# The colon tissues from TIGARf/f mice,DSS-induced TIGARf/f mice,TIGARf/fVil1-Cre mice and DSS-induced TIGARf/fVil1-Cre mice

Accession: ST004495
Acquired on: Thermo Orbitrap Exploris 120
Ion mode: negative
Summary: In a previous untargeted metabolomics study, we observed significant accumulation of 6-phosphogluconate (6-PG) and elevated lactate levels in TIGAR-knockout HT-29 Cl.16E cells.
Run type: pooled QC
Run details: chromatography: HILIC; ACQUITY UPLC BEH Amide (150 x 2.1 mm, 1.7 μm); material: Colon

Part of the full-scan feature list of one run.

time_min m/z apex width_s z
1.84 263.0231 1.9e5 6 -
1.85 86.0247 1.0e6 3 -
1.85 125.0357 7.7e5 3 1
1.85 259.0952 1.9e5 6 -
1.86 348.2750 2.9e5 3 1
1.88 271.9404 2.9e5 46 -
1.88 233.0932 4.1e5 5 -
1.88 270.2075 2.7e5 2 -
1.88 316.9789 2.1e5 35 -
1.89 171.1027 9.5e5 3 1
1.89 160.0615 4.8e5 9 -
1.90 86.0247 1.1e6 4 -
1.90 119.9470 4.4e5 2 -
1.91 121.9441 1.7e5 41 -
1.92 605.3391 1.9e5 6 -
1.93 125.0357 6.7e5 5 -
1.96 167.9794 8.6e5 3 -
1.96 85.0295 5.4e5 3 -
1.96 457.3324 1.6e5 7 -
1.97 119.9761 6.0e5 1 -
1.97 147.0299 1.1e6 5 1
1.97 263.9684 3.7e5 5 -
1.97 262.9707 3.1e5 5 -
1.97 161.0455 1.4e5 8 -
1.97 183.0066 4.5e5 5 -
1.97 213.1496 2.9e5 7 -
1.97 83.0251 1.7e5 5 -
1.97 190.0356 1.4e5 5 -
1.98 122.9758 4.9e5 3 -
1.98 99.0088 4.3e5 5 -
1.98 185.0036 1.7e5 5 -
1.98 149.9867 1.1e6 3 -
2.00 101.0244 8.5e5 2 -
2.00 649.3653 1.4e5 9 -
2.01 121.9719 5.8e5 1 -
2.01 83.0138 4.3e5 4 -
2.02 101.0244 1.1e6 3 -
2.02 71.0139 7.9e5 4 -
2.02 73.0295 3.0e5 16 -
2.03 79.9573 1.1e6 2 -
2.03 245.0568 2.7e5 7 -
2.04 119.9702 2.4e5 2 -
2.04 119.9829 2.2e5 2 -
2.04 239.1653 1.8e5 6 -
2.05 85.0043 1.2e6 2 -
2.05 398.9815 1.6e5 36 -
2.05 215.1652 2.2e5 9 -
2.05 693.3911 1.4e5 9 -
2.06 119.9704 3.4e5 3 -
2.07 85.0043 1.1e6 1 -
2.07 210.9311 1.4e5 27 -
2.08 221.0819 4.8e5 8 -
2.08 389.2692 2.0e5 7 -
2.09 411.3174 1.8e5 8 -
2.10 99.0087 1.0e6 1 -
2.10 155.0615 1.5e5 11 -
2.10 298.0238 1.4e5 3 -
2.11 89.0244 7.0e5 2 -
2.11 262.9706 4.2e5 4 -
2.11 183.0066 6.9e5 4 -
2.11 263.9684 6.5e5 4 -
2.11 268.9645 2.0e5 3 -
2.11 264.9658 1.8e5 3 -
2.12 111.0088 8.4e5 4 -
2.12 117.0193 2.8e5 4 -
2.12 231.0639 1.8e5 3 -
2.12 75.0088 7.1e5 4 -
2.12 85.0295 6.6e5 4 -
2.12 149.0608 5.5e5 6 1
2.12 112.9856 5.2e5 16 -
2.12 185.0036 2.6e5 4 -
2.12 246.9532 1.5e5 3 -
2.12 345.9710 1.5e5 4 -
2.13 101.0244 1.0e6 2 -
2.13 119.0350 3.1e5 4 -
2.13 72.9931 1.7e5 5 -
2.13 284.9527 1.5e5 4 -
2.14 111.0199 9.7e5 1 -
2.14 161.0356 1.9e5 9 -
2.14 276.9361 1.5e5 20 -
2.14 356.1028 4.5e5 4 1
2.15 144.0455 7.7e5 21 -
2.15 129.0557 4.7e5 2 -
2.15 279.0292 6.1e5 7 -
2.15 111.0564 1.4e5 10 -
2.16 455.3162 2.7e5 7 1
2.16 189.0669 2.1e5 6 -
2.17 177.9347 1.8e5 7 -
2.17 289.9313 1.6e5 14 -
2.17 199.9018 1.4e5 12 -
2.17 201.9791 2.6e5 14 -
2.18 217.8782 5.1e5 40 -
2.18 277.9652 3.0e5 10 -
2.18 199.9873 3.0e5 3 -
2.18 112.9993 1.5e5 7 -
2.18 120.9755 6.5e5 9 -
2.18 249.8919 2.8e5 19 -
2.18 81.9532 1.7e5 9 -
2.19 262.9414 9.4e5 6 -
2.19 173.8823 2.4e5 25 -
2.19 171.8853 6.3e5 51 -
2.19 226.9608 4.3e5 5 -
2.19 89.9655 3.5e5 10 -
2.19 227.9585 3.0e5 5 -
2.19 120.9731 2.9e5 8 -
2.19 168.9787 2.8e5 5 -
2.19 253.0316 2.6e5 5 -
2.19 219.8753 2.0e5 32 -
2.19 301.8871 1.9e5 12 -
2.19 280.9399 1.5e5 10 -
2.19 390.9666 1.4e5 5 -
2.20 253.9853 7.3e5 4 -
2.20 266.9155 2.8e5 20 -
2.20 283.9143 2.3e5 9 -
2.20 292.9757 2.1e5 5 -
2.20 176.0077 1.9e5 4 -
2.20 152.9114 1.7e5 18 -
2.20 290.9543 1.4e5 5 -
2.20 247.8922 1.0e6 17 -
2.20 112.0171 3.9e5 5 -
2.20 339.9854 2.0e5 3 -
2.20 432.8961 1.6e5 7 -
2.20 289.9565 1.6e5 5 -
2.20 271.9837 1.5e5 5 -
2.21 309.9616 4.3e5 5 -
2.21 197.9064 4.1e5 19 -
2.21 246.8949 3.5e5 8 -
2.21 308.9639 3.1e5 6 -
2.21 288.9771 2.2e5 5 -
2.21 292.9311 1.5e5 5 -
2.21 360.9696 1.4e5 4 -
2.21 287.9796 5.6e5 5 -
2.21 203.0872 3.1e5 15 -
2.21 261.0032 2.0e5 4 -
2.21 228.9561 1.9e5 5 -
2.21 157.0870 1.8e5 6 -
2.21 361.9673 1.7e5 4 -
2.21 338.9875 1.5e5 4 -
2.21 300.9490 1.4e5 4 -
2.21 275.9605 1.4e5 5 -
2.22 195.9976 9.7e5 5 1
2.22 269.9668 1.3e5 5 -
2.22 113.0243 2.5e5 5 -
2.22 270.9644 2.4e5 5 -
2.23 286.9819 5.2e5 5 -
2.23 351.0116 2.9e5 5 -
2.23 224.8711 2.2e5 26 -
2.23 119.9471 4.5e5 4 -
2.24 213.1496 1.9e5 5 -
2.24 119.9470 4.5e5 16 -
2.24 119.9819 3.1e5 4 -
2.26 222.9522 4.8e5 49 -
2.26 195.9335 1.7e5 22 -
2.27 149.0608 7.5e5 9 1
2.27 231.0640 2.8e5 9 -
2.27 332.0591 1.8e5 4 -
2.27 237.9503 2.7e5 17 -
2.28 304.0939 7.1e5 30 -
2.28 356.1029 4.7e5 4 1
2.28 210.9310 1.5e5 14 -
2.29 129.0558 7.8e5 13 -
2.30 305.0974 1.4e5 22 -
2.30 222.8742 2.1e5 25 -
2.31 247.0724 1.5e5 8 -
2.32 111.0200 1.2e6 3 -
2.32 747.5177 1.6e5 4 1
2.33 184.9815 2.5e5 8 -
2.33 204.0000 1.5e5 40 -
2.33 239.0597 1.4e5 67 -
2.34 100.0040 7.8e5 9 -
2.34 129.0194 4.6e5 31 -
2.34 149.9867 1.4e5 7 -
2.34 199.0612 1.5e5 5 -
2.34 73.9965 1.4e5 9 -
2.35 221.0819 3.9e5 4 -
2.35 298.0238 2.2e5 3 -
2.35 264.1581 1.6e5 7 -
2.36 157.9707 4.5e5 11 -
2.36 890.5901 3.2e5 14 -
2.36 593.1300 8.0e5 4 1
2.36 236.9775 2.4e5 95 -
2.37 315.1966 3.8e5 5 1
2.37 888.5758 3.7e5 13 -
2.37 433.2205 3.5e5 3 -
2.37 176.9976 1.8e5 7 -
2.38 333.2072 5.2e5 5 -
2.38 891.5953 1.5e5 13 -
2.38 414.2127 1.4e5 5 -
2.38 277.0596 1.4e5 7 -
2.39 889.5792 2.2e5 12 -
2.41 287.9943 1.2e6 102 -
2.42 457.3324 1.6e5 4 -
2.43 206.9390 8.7e5 44 -
2.43 208.9359 4.9e5 22 1
2.43 847.5603 3.2e5 10 -
2.43 328.1038 1.4e5 13 -
2.43 239.9457 1.4e5 18 -
2.43 164.9460 1.4e5 8 -
2.43 174.9685 3.1e5 98 -
2.43 868.5528 2.0e5 9 -
2.44 869.5634 2.4e5 9 -
2.44 862.5602 2.2e5 10 -
2.45 100.0040 5.2e5 6 -
2.45 191.9839 3.7e5 90 -
2.45 867.5485 3.4e5 8 -
2.45 409.2736 2.2e5 13 1
2.46 892.6053 2.1e5 14 -
2.46 871.5757 1.4e5 8 -
2.46 266.9152 2.1e5 2 -
2.46 187.1340 1.9e5 4 -
2.46 848.5653 1.7e5 11 -
2.46 157.0870 1.4e5 12 -
2.47 865.5792 8.7e5 13 -
2.47 196.9797 1.8e5 51 -
2.48 866.5901 1.1e6 16 -
2.48 194.0219 1.4e5 3 -
2.49 278.9904 6.8e5 5 -
2.49 268.0439 6.1e5 3 -
2.49 849.5763 2.2e5 14 -
2.49 162.9491 2.0e5 52 -
2.49 841.5339 1.8e5 6 1
2.49 291.9806 3.3e5 6 -
2.49 290.0259 2.0e5 3 -
2.49 167.9795 1.8e5 4 -
2.49 265.0693 5.5e5 5 1
2.50 215.9948 5.6e5 7 -
2.50 867.5944 5.1e5 18 -
2.50 241.0249 1.8e5 3 -
2.50 300.0057 1.5e5 5 -
2.50 124.0073 3.1e5 4 -
2.50 161.9136 1.6e5 7 -
2.51 276.0160 1.6e5 7 -
2.51 256.9972 4.1e5 28 -
2.51 281.0343 4.0e5 6 1
2.51 87.0087 2.6e5 7 -
2.51 364.9768 1.7e5 5 -
2.52 134.8947 9.1e5 5 -
2.52 297.9978 2.5e5 8 -
2.52 287.0513 7.4e5 5 1
2.52 381.0088 5.1e5 9 1
2.52 276.9362 2.6e5 17 -
2.52 136.8917 2.5e5 5 -
2.52 124.0074 2.4e5 3 -
2.52 948.5927 2.0e5 12 1
2.53 80.9652 5.9e5 7 -
2.53 79.9573 4.1e5 8 -
2.53 445.1136 2.9e5 5 -
2.53 836.5441 1.5e5 9 -
2.53 195.0118 1.5e5 7 -
2.53 299.0062 1.2e6 62 -
2.53 838.5600 8.7e5 14 -
2.53 946.5789 2.6e5 12 1
2.53 316.9788 2.5e5 62 -
2.53 398.9815 2.5e5 7 -
2.53 369.0538 2.3e5 5 -
2.53 363.0369 2.2e5 6 -
2.53 229.9299 1.8e5 31 -
2.53 480.9846 1.6e5 5 -
2.53 456.9951 1.5e5 7 -
2.54 922.5791 6.7e5 10 1
2.54 868.6048 5.9e5 18 1
2.54 409.1096 4.2e5 18 1
2.54 317.9765 2.7e5 62 -
2.54 167.8775 2.6e5 58 -
2.54 303.0252 2.0e5 5 -
2.54 382.0906 1.5e5 6 -
2.54 399.9795 1.5e5 9 -
2.54 93.3982 1.4e5 16 -
2.54 305.0231 6.3e5 6 1
2.54 112.9856 5.5e5 59 -
2.54 387.0256 3.3e5 5 -
2.54 393.9623 2.5e5 64 -
2.54 920.5631 1.8e5 9 -
2.54 1004.5818 1.7e5 6 1
2.55 839.5631 4.2e5 13 -
2.55 463.0121 3.2e5 6 -
2.55 278.9333 1.4e5 43 -
2.55 391.2857 2.2e5 11 -
2.56 821.5489 1.6e5 19 -
2.56 319.0534 1.4e5 4 -
2.57 487.2676 1.6e5 9 -
2.57 823.5608 5.8e5 16 1
2.59 826.5597 1.8e5 11 -
2.59 470.3232 1.8e5 41 -
2.59 465.2856 5.7e5 9 1
2.59 157.9707 1.4e5 7 -
2.60 150.0231 3.0e5 5 -
2.60 172.0404 2.9e5 28 -
2.60 841.5344 1.5e5 16 -
2.60 816.5296 2.9e5 15 -
2.60 924.5922 2.6e5 13 -
2.61 843.5489 6.2e5 16 1
2.61 135.0452 6.4e5 1 -
2.61 825.5774 2.6e5 12 -
2.61 818.5379 2.2e5 19 -
2.62 174.0561 1.4e5 32 -
2.63 812.5444 4.4e5 11 -
2.63 845.5625 3.1e5 11 1
2.64 227.9500 8.5e5 75 -
2.64 843.5942 6.6e5 14 1
2.64 288.9956 1.8e5 84 -
2.64 179.9645 2.7e5 66 -
2.65 86.0247 4.0e5 50 -
2.66 171.0564 6.0e5 34 -
2.66 405.2641 3.9e5 9 1
2.66 813.5475 2.1e5 10 -
2.66 241.8022 6.4e5 4 -
2.66 243.7997 4.8e5 4 -
2.66 824.5665 1.9e5 12 -
2.67 214.7831 1.2e6 4 -
2.67 256.7352 2.3e5 3 -
2.67 163.8965 1.9e5 3 -
2.67 165.8944 1.7e5 3 -
2.67 287.7496 1.6e5 2 -
2.67 260.7305 6.5e5 3 -
2.67 212.7858 6.2e5 4 -
2.67 258.7328 5.9e5 3 -
2.67 239.8047 3.5e5 4 -
2.67 262.8274 2.2e5 3 -
2.67 180.8130 1.6e5 4 -
2.67 236.8065 1.4e5 3 -
2.67 285.7518 1.4e5 3 -
2.67 304.6803 1.3e5 2 -
2.68 216.7806 1.2e6 4 1
2.68 262.7282 4.1e5 3 -
2.68 220.7760 1.9e5 4 -
2.68 222.7648 1.6e5 3 -
2.68 264.7262 1.6e5 2 -
2.68 266.7408 1.5e5 4 -
2.68 268.7395 1.5e5 6 -
2.68 215.8248 1.4e5 4 -
2.68 211.8271 1.4e5 5 -
2.68 178.8153 3.3e5 4 -
2.68 245.7976 2.5e5 4 -
2.68 213.8258 2.3e5 4 -
2.68 797.5447 2.3e5 9 1
2.68 260.8298 2.0e5 3 -
2.68 176.8174 1.9e5 4 -
2.68 91.0553 1.6e5 8 -
2.69 820.5530 2.0e5 14 -
2.69 136.0485 1.6e5 8 -
2.69 814.5599 1.1e6 11 -
2.69 799.5609 3.0e5 10 1
2.69 243.9678 2.8e5 58 -
2.69 748.5276 1.8e5 12 -
2.70 115.0401 3.4e5 7 -
2.70 224.9576 1.4e5 56 -
2.71 815.5633 5.4e5 12 -
2.71 898.5792 2.6e5 10 -
2.71 181.9613 1.6e5 56 -
2.71 790.5130 1.4e5 12 -
2.71 226.9525 2.4e5 58 -
2.71 184.0616 2.4e5 4 -
2.72 79.9573 2.4e5 17 -
2.72 293.0343 1.7e5 7 -
2.72 211.0360 1.6e5 3 -
2.72 217.0482 3.5e5 8 -
2.72 817.5335 3.2e5 16 -
2.72 263.0440 2.2e5 4 -
2.72 896.5629 1.7e5 11 1
2.73 819.5487 4.0e5 18 -
2.73 794.5364 1.4e5 13 -
2.74 113.0244 1.1e6 5 -
2.74 85.0043 9.3e5 1 -
2.74 228.1606 2.5e5 7 -
2.74 746.5129 2.0e5 11 -
2.74 791.5185 1.7e5 11 -
2.74 209.1044 1.3e5 5 -
2.74 244.9652 1.0e6 66 -
2.74 218.9222 4.7e5 43 -
2.74 89.0244 1.0e6 6 -
2.74 122.9758 7.7e5 17 -
2.74 789.5485 3.2e5 10 -
2.74 445.1138 1.7e5 4 -
2.75 792.5279 2.2e5 12 -
2.75 793.5345 2.4e5 11 -
2.75 802.5582 1.5e5 9 1
2.76 85.0043 1.1e6 2 -
2.77 788.5457 6.4e5 12 -
2.77 240.9249 2.9e5 42 -
2.77 190.9860 2.3e5 64 -
2.77 141.0670 2.0e5 11 -
2.77 172.0881 1.7e5 14 -
2.78 722.5128 2.1e5 10 -
2.78 239.9457 1.6e5 45 -
2.79 244.0727 9.3e5 4 1
2.79 790.5598 7.6e5 12 1
2.79 85.0043 1.1e6 2 -
2.79 202.0623 2.2e5 4 -
2.81 122.9758 7.5e5 23 -
2.81 231.9785 2.8e5 86 -
2.82 85.0043 1.1e6 1 -
2.82 71.0139 1.1e6 7 -
2.82 238.9480 2.1e5 43 -
2.82 101.0244 2.1e5 22 -
2.82 242.9203 1.4e5 29 -
2.83 205.0618 1.5e5 9 -
2.84 71.0139 1.1e6 2 -
2.84 112.9993 1.1e6 6 -
2.85 762.5309 2.4e5 9 1
